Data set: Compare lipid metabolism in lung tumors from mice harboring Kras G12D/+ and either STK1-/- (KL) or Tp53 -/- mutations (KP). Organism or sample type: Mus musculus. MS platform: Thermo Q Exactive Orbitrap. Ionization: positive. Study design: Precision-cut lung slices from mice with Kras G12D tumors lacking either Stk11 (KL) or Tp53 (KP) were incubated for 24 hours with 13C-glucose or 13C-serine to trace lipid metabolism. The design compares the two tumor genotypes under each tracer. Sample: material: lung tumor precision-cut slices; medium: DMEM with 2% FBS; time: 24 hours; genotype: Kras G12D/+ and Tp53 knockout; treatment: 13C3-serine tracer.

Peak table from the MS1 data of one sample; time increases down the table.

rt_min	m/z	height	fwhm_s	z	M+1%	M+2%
16.98	1010.903	7.1e5	15	-	-	-
16.98	1500.063	6.3e5	8	-	-	-
16.99	674.680	1.8e6	7	-	-	-
17.00	972.781	7.0e5	9	-	-	-
17.01	878.797	3.5e6	20	-	-	-
17.01	770.665	7.1e5	4	1	66	-
17.02	642.618	2.4e6	16	1	43	-
17.02	939.820	6.7e5	18	-	-	-
17.03	1732.541	1.1e6	18	1	69	-
17.03	857.761	1.0e6	8	1	67	-
17.03	1421.021	8.6e5	14	1	97	-
17.03	1404.998	6.9e5	9	-	-	-
17.04	917.812	1.1e6	20	-	-	-
17.05	561.524	9.3e5	29	-	-	-
17.06	904.796	3.1e6	19	-	-	-
17.07	916.807	1.7e6	19	-	-	-
17.07	1731.536	1.1e6	16	-	-	-
17.07	922.767	6.7e5	14	-	-	-
17.08	760.644	1.7e6	10	1	62	-
17.08	1736.493	1.0e6	13	1	100	-
17.09	895.715	4.0e6	23	1	76	24
17.09	1403.995	8.0e5	11	-	-	-
17.10	810.660	7.6e5	11	-	-	-
17.10	577.519	3.0e6	53	1	46	-
17.10	1011.905	1.2e6	53	-	-	-
17.10	834.746	1.1e6	26	-	-	-
17.10	965.872	6.8e5	23	-	-	-
17.10	926.757	6.5e5	16	-	-	-
17.11	886.785	5.1e6	28	-	-	-
17.11	906.781	3.4e6	20	-	-	-
17.11	722.665	1.8e6	14	1	58	-
17.11	1009.898	1.1e6	60	-	-	-
17.11	841.725	9.9e5	17	1	80	-
17.11	687.628	7.5e5	9	-	-	-
17.12	905.799	1.7e6	17	-	-	-
17.12	840.765	1.3e6	9	-	-	-
17.12	910.735	9.5e5	16	1	36	-
17.12	648.506	6.7e5	23	-	-	-
17.14	887.788	3.0e6	24	1	35	-
17.14	549.487	1.5e6	28	-	-	-
17.15	723.604	1.7e6	18	-	-	-
17.15	1013.911	7.1e5	35	-	-	-
17.17	647.503	1.0e6	22	-	-	-
17.17	841.768	9.6e5	8	1	23	-
17.17	701.622	6.4e5	17	-	-	-
17.17	736.644	6.1e6	10	1	51	15
17.17	797.732	4.2e6	23	-	-	-
17.17	853.727	9.9e5	9	-	-	-
17.17	907.784	8.6e5	13	-	-	-
17.17	1454.001	6.5e5	17	-	-	-
17.18	832.739	5.4e6	29	-	-	-
17.18	909.731	1.6e6	17	-	-	-
17.18	724.607	1.1e6	15	-	-	-
17.18	1432.017	7.2e5	10	-	-	-
17.18	801.684	7.1e5	17	-	-	-
17.19	1449.044	8.9e5	13	-	-	-
17.20	1451.993	9.9e5	14	-	-	-
17.21	688.602	6.4e6	14	1	63	14
17.21	720.656	4.3e6	17	1	19	-
17.21	800.681	2.1e6	27	-	-	-
17.21	1430.011	1.6e6	13	1	112	-
17.22	815.652	9.0e5	26	1	57	-
17.22	521.456	8.9e5	13	1	41	-
17.22	1652.479	6.2e5	9	1	62	-
17.23	798.735	1.1e6	13	-	-	-
17.24	818.723	5.4e6	15	1	53	14
17.24	833.742	3.0e6	30	-	-	-
17.24	1447.037	2.3e6	11	1	83	-
17.24	889.667	2.0e6	14	-	-	-
17.24	523.472	1.3e6	25	1	40	-
17.24	824.733	1.2e6	25	-	-	-
17.24	1452.996	1.1e6	9	-	-	-
17.24	899.752	7.8e5	9	-	-	-
17.24	1026.839	7.3e5	15	-	-	-
17.24	799.678	4.2e6	27	-	-	-
17.24	812.655	1.1e6	7	-	-	-
17.24	964.868	9.8e5	25	-	-	-
17.26	912.792	2.0e6	18	-	-	-
17.26	1008.895	1.4e6	53	-	-	-
17.26	746.665	1.1e6	8	-	-	-
17.26	1012.906	8.5e5	36	-	-	-
17.26	598.577	7.2e5	10	-	-	-
17.26	1523.068	6.3e5	10	1	142	57
17.27	1030.879	1.2e6	55	-	-	-
17.27	813.658	7.7e5	8	1	30	-
17.30	875.710	3.9e6	17	-	-	-
17.30	1024.832	1.9e6	32	1	77	-
17.30	890.670	1.4e6	12	1	89	-
17.30	898.748	9.9e5	10	-	-	-
17.30	623.503	8.3e5	15	-	-	-
17.30	937.806	8.2e5	18	-	-	-
17.30	952.734	1.2e6	9	-	-	-
17.30	980.775	9.8e5	14	-	-	-
17.30	855.763	9.7e5	18	-	-	-
17.30	1035.905	7.7e5	30	-	-	-
17.30	916.744	6.2e5	8	-	-	-
17.32	839.750	1.1e6	17	-	-	-
17.33	1031.882	8.4e5	53	-	-	-
17.33	680.654	7.3e5	8	-	-	-
17.35	838.749	1.6e6	9	-	-	-
17.36	876.713	2.2e6	42	1	34	-
17.37	806.759	4.8e6	19	1	50	15
17.37	965.698	2.9e6	16	1	78	27
17.37	986.791	1.3e6	15	-	-	-
17.37	979.772	1.1e6	23	-	-	-
17.37	726.618	9.5e5	9	1	65	-
17.37	929.756	5.6e6	32	-	-	-
17.37	998.817	4.8e6	21	1	75	-
17.37	854.759	1.7e6	18	-	-	-
17.37	974.782	1.3e6	14	1	90	34
17.37	866.782	9.3e5	9	-	-	-
17.37	858.731	6.8e5	11	-	-	-
17.38	986.912	6.8e5	30	-	-	-
17.39	786.660	1.1e6	26	1	56	-
17.39	723.669	8.6e5	9	-	-	-
17.40	965.910	7.1e5	26	-	-	-
17.42	927.810	4.6e6	46	-	-	-
17.42	722.665	1.8e6	8	-	-	-
17.42	987.795	8.5e5	13	-	-	-
17.43	907.756	3.2e6	29	1	32	9
17.43	1000.823	1.4e6	25	-	-	-
17.44	768.670	6.7e5	7	-	-	-
17.45	906.754	5.4e6	30	-	-	-
17.46	836.676	1.1e6	10	-	-	-
17.46	984.877	7.9e5	27	-	-	-
17.47	886.849	6.3e5	16	-	-	-
17.48	954.811	8.8e5	6	1	74	-
17.49	935.825	1.4e6	19	-	-	-
17.49	1457.030	1.1e6	13	1	56	-
17.50	1005.867	5.1e6	24	-	-	-
17.50	866.832	1.0e6	13	1	69	-
17.51	884.840	2.8e6	16	1	62	-
17.51	978.848	2.7e6	25	-	-	-
17.51	956.769	1.7e6	24	-	-	-
17.51	1473.053	1.5e6	17	-	-	-
17.51	857.743	1.0e6	13	-	-	-
17.51	962.852	9.7e5	21	-	-	-
17.51	999.740	7.4e5	25	1	75	-
17.51	963.904	2.1e6	22	1	74	-
17.51	889.762	1.3e6	24	-	-	-
17.51	837.678	6.6e5	9	-	-	-
17.52	1004.863	6.9e6	27	-	-	-
17.52	951.812	4.9e6	18	-	-	-
17.52	934.822	2.4e6	19	-	-	-
17.52	935.803	1.7e6	30	1	86	-
17.52	1456.026	1.0e6	16	-	-	-
17.52	946.734	8.0e5	11	-	-	-
17.52	978.811	7.9e5	14	1	82	38
17.53	954.759	3.9e6	18	-	-	-
17.53	960.894	2.6e6	25	-	-	-
17.53	1006.871	2.3e6	25	-	-	-
17.53	1002.848	1.8e6	54	1	69	-
17.53	867.780	1.3e6	24	1	60	-
17.53	748.681	9.8e5	14	-	-	-
17.53	1479.012	7.4e5	20	-	-	-
17.54	969.731	1.5e6	20	-	-	-
17.54	838.822	9.1e5	17	1	58	-
17.54	859.758	7.6e5	18	-	-	-
17.55	957.770	9.2e5	19	-	-	-
17.55	963.856	8.1e5	19	-	-	-
17.56	953.756	5.6e6	18	-	-	-
17.56	1425.392	3.4e6	12	-	-	-
17.56	1427.390	3.3e6	13	1	68	38
17.56	762.660	2.8e6	14	1	55	-
17.56	961.898	1.8e6	24	1	44	-
17.56	1474.056	1.3e6	16	1	51	-
17.56	958.821	6.5e5	14	-	-	-
17.57	979.851	1.8e6	60	-	-	-
17.57	890.817	1.6e6	24	1	69	-
17.57	970.734	1.2e6	14	-	-	-
17.58	1478.008	8.3e5	17	-	-	-
17.58	1648.447	1.1e6	16	1	104	-
17.59	862.822	4.1e6	21	1	58	-
17.59	1426.390	4.0e6	14	-	-	-
17.59	955.762	1.5e6	16	-	-	-
17.59	1007.881	8.8e5	20	-	-	-
17.59	824.771	8.7e5	17	-	-	-
17.59	890.764	7.5e5	21	-	-	-
17.59	1430.387	7.5e5	13	-	-	-
17.60	912.838	3.5e6	23	-	-	-
17.60	1424.391	2.7e6	13	-	-	-
17.60	892.833	8.1e5	17	-	-	-
17.60	936.876	6.9e5	15	1	70	-
17.61	937.841	1.5e6	21	-	-	-
17.61	782.723	1.1e6	15	1	65	-
17.61	1647.448	8.4e5	18	-	-	-
17.62	862.786	4.3e6	16	1	59	-
17.62	670.640	8.4e5	11	-	-	-
17.62	864.827	8.2e5	14	-	-	-
17.62	990.822	6.6e5	17	1	67	-
17.63	913.841	2.3e6	24	-	-	-
17.63	563.539	1.1e6	20	-	-	-
17.63	864.766	1.0e6	10	1	64	-
17.64	882.754	3.6e6	18	1	62	-
17.64	906.790	1.3e6	15	1	49	-
17.64	903.742	1.2e6	21	-	-	-
17.65	857.778	6.1e6	15	1	31	-
17.65	822.744	2.4e6	10	-	-	-
17.65	936.836	2.3e6	17	-	-	-
17.65	935.873	1.3e6	17	-	-	-
17.65	696.665	9.5e5	16	-	-	-
17.65	858.754	1.1e6	19	-	-	-
17.65	862.734	6.6e5	13	-	-	-
17.66	887.825	7.3e5	23	-	-	-
17.67	969.773	4.3e6	13	1	42	-
17.67	904.745	8.9e5	15	-	-	-
17.67	823.749	6.9e5	8	-	-	-
17.68	668.634	6.6e6	13	1	51	-
17.69	932.769	8.8e5	17	1	47	-
17.70	968.769	6.5e6	12	-	-	-
17.70	935.746	1.7e6	13	1	63	29
17.70	706.707	7.9e5	9	-	-	-
17.70	884.762	7.3e5	17	-	-	-
17.71	941.699	2.5e6	15	1	63	23
17.71	861.731	9.9e5	15	-	-	-
17.71	850.697	9.8e5	11	1	32	-
17.71	905.757	1.0e6	14	-	-	-
17.72	673.589	3.3e6	12	1	46	-
17.72	973.725	6.5e5	12	1	73	-
17.74	849.694	1.7e6	11	-	-	-
17.74	825.694	1.2e6	13	1	53	-
17.74	950.781	8.1e5	9	1	83	-
17.75	963.795	8.7e5	14	1	53	-
17.76	895.715	9.3e5	18	-	-	-
17.78	962.791	1.3e6	15	-	-	-
17.87	815.701	1.3e6	9	1	57	23
17.88	782.570	9.4e5	11	-	-	-
17.88	814.688	7.0e5	9	-	-	-
17.92	734.570	4.5e6	13	1	45	10
17.92	732.554	2.3e6	13	1	45	-
17.92	758.570	1.6e6	11	1	45	-
17.92	760.586	1.3e6	8	1	43	-
17.92	813.685	1.3e6	9	-	-	-
18.00	836.544	2.6e6	16	1	67	29
18.01	706.539	2.4e6	13	1	43	10
18.01	762.529	1.5e6	17	1	53	14
18.01	703.575	1.3e6	7	-	-	-
18.01	834.526	1.3e6	20	1	56	-
18.01	840.575	7.7e5	16	-	-	-
18.01	784.513	6.4e5	16	-	-	-
18.02	793.570	2.0e6	17	-	-	-
18.02	815.554	1.8e6	17	1	37	13
18.02	810.527	6.7e5	18	1	66	-
18.03	788.545	2.9e6	16	1	53	-
18.03	839.554	1.7e6	15	1	30	-
18.05	794.573	7.1e5	16	1	30	-
